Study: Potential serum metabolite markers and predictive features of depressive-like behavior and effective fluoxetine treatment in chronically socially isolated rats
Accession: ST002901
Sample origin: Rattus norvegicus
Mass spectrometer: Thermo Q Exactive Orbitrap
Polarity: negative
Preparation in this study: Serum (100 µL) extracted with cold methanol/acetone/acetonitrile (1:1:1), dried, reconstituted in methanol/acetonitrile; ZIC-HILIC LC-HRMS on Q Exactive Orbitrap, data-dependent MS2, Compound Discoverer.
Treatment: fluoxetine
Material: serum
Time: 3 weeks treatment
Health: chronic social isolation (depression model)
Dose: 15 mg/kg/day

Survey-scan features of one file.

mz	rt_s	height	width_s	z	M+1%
87.009	1671	6.4e5	34	-	-
89.025	1674	1.7e7	27	1	3
91.004	1684	9.9e5	71	-	-
92.035	1684	5.8e5	74	-	-
87.009	1688	6.5e5	44	-	-
89.025	1698	1.5e7	30	-	-
197.809	1718	9.3e5	85	1	2
112.987	1718	8.0e5	149	-	-
195.812	1718	7.5e5	85	1	2
87.009	1718	5.6e5	31	-	-
89.025	1728	1.3e7	69	1	3
61.988	1742	6.6e5	71	-	-
89.025	1790	8.3e6	39	-	-
89.025	1825	7.7e6	36	-	-
89.025	1854	6.7e6	25	1	3
89.025	1875	5.9e6	14	1	4
89.025	1882	7.9e6	32	1	3
61.988	1907	1.2e6	158	-	-
89.025	1917	6.8e6	18	-	-
61.988	1924	1.2e6	32	-	-
